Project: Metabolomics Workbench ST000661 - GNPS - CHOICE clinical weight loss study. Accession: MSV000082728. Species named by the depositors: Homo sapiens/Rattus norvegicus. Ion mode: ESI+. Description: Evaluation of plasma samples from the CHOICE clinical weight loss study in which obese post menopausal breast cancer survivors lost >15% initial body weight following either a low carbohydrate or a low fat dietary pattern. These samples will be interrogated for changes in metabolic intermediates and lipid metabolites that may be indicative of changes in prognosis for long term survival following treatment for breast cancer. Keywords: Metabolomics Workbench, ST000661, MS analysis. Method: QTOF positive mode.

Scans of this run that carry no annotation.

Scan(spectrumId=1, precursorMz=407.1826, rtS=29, m_z=np.array([195.033,196.044,213.101,213.165,213.198,255.129,375.215,375.243,389.170,407.183]), I=np.array([20,16,5,7,8,6,7,5,8,100]))

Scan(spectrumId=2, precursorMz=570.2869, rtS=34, m_z=np.array([116.968,195.036,570.288]), I=np.array([12,100,65]))

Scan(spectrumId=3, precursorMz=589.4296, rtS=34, m_z=np.array([154.122,196.170,214.179,376.258,571.420,589.430]), I=np.array([24,11,100,88,6,100]))

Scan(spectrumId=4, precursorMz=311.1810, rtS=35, m_z=np.array([152.131,153.137,223.094,251.127,251.176,251.211,275.200,293.211,294.244,311.183]), I=np.array([4,6,5,9,9,24,6,100,4,63]))

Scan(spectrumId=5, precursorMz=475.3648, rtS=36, m_z=np.array([100.113,195.035,302.185,376.260,415.208,475.363]), I=np.array([15,4,5,89,18,100]))

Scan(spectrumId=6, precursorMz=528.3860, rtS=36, m_z=np.array([153.138,217.025,528.391]), I=np.array([100,5,50]))

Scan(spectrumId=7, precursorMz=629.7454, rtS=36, m_z=np.array([133.085,177.114,233.189,253.226,254.224,277.216,376.257,376.272,624.071,629.748]), I=np.array([8,7,9,18,26,7,9,9,30,100]))

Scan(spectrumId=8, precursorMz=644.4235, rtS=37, m_z=np.array([133.086,177.111,233.191,268.190,269.193,269.223,376.262,638.743,638.791,644.422]), I=np.array([10,5,5,5,5,10,6,13,5,100]))

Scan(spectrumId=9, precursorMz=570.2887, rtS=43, m_z=np.array([116.969,195.036,570.288]), I=np.array([12,100,75]))

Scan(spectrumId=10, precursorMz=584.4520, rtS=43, m_z=np.array([195.035,209.200,584.451]), I=np.array([11,100,26]))

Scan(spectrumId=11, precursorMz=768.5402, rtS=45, m_z=np.array([376.259,393.286,751.512,768.537]), I=np.array([100,60,10,28]))

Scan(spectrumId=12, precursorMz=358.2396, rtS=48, m_z=np.array([187.142,230.145,256.966,310.212,328.226,340.228,341.092,341.228,341.246,358.236]), I=np.array([5,6,27,7,19,14,9,7,7,100]))

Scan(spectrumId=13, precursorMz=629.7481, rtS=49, m_z=np.array([89.063,133.086,175.102,177.112,221.138,233.195,277.218,333.172,624.069,629.751]), I=np.array([4,11,4,4,5,7,7,5,19,100]))

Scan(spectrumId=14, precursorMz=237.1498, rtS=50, m_z=np.array([88.937,114.952,116.969,134.978,195.036]), I=np.array([7,5,100,10,64]))

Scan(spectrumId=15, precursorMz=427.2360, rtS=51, m_z=np.array([59.064,149.029,190.160,195.036,330.879,367.080,367.139,427.239]), I=np.array([31,4,13,3,6,6,6,100]))

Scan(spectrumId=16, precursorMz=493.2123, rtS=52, m_z=np.array([175.014,321.032,331.130,339.045,377.089,387.193,395.102,433.153,451.164,493.209]), I=np.array([8,8,34,8,10,16,43,18,100,67]))

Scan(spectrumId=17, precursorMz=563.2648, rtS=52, m_z=np.array([59.064,116.969,195.036,337.025,393.083,449.145,507.204,563.264]), I=np.array([26,2,11,2,3,1,3,100]))

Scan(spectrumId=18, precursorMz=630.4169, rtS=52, m_z=np.array([57.077,89.062,126.097,133.087,177.110,233.193,277.217,548.116,624.410,630.411]), I=np.array([8,9,5,10,11,7,9,6,13,100]))

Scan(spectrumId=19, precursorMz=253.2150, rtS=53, m_z=np.array([59.063,116.969,134.979,195.036,235.210,253.218]), I=np.array([40,75,6,100,6,11]))

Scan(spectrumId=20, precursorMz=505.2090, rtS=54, m_z=np.array([195.038,337.027,393.088,393.118,449.151,449.193,488.208,505.202]), I=np.array([9,57,100,5,74,5,5,4]))

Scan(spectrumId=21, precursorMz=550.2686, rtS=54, m_z=np.array([260.989,337.016,393.086,449.151,494.206,548.550,550.270]), I=np.array([4,3,22,33,29,2,100]))

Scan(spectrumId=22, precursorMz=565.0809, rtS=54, m_z=np.array([195.036,329.006,371.052,565.088]), I=np.array([23,12,100,10]))

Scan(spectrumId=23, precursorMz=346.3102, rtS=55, m_z=np.array([59.064,69.085,111.043,129.055,133.066,163.069,211.208,211.218,328.229,346.309]), I=np.array([21,10,4,4,20,7,5,4,5,100]))

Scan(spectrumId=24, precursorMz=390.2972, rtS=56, m_z=np.array([116.968,117.973,134.977,195.036,196.039,372.058,372.223,390.302]), I=np.array([46,15,5,100,90,31,6,46]))

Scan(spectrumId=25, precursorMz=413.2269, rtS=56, m_z=np.array([115.076,232.982,293.006,353.056,413.231]), I=np.array([100,10,15,8,14]))

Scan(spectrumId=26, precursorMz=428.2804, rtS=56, m_z=np.array([59.065,59.081,149.029,166.050,195.032,217.018,241.217,364.287]), I=np.array([9,6,6,25,17,11,15,100]))

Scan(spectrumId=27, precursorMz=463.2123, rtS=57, m_z=np.array([59.065,116.971,195.038,355.182,407.079,463.214]), I=np.array([41,4,34,13,28,100]))

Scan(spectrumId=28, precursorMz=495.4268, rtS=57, m_z=np.array([59.063,59.078,195.032,301.289,402.346,419.372,437.375,453.166,486.828,495.428]), I=np.array([12,3,5,3,2,4,31,3,4,100]))

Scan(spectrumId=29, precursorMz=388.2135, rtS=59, m_z=np.array([163.074,175.014,195.035,231.076,315.132,335.293,340.227,353.307,371.196,388.212]), I=np.array([13,34,17,10,88,15,47,12,100,87]))

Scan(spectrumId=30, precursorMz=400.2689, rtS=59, m_z=np.array([203.183,239.131,245.181,257.148,280.159,299.149,299.203,365.187,368.182,400.274]), I=np.array([6,100,13,15,8,27,10,6,9,32]))
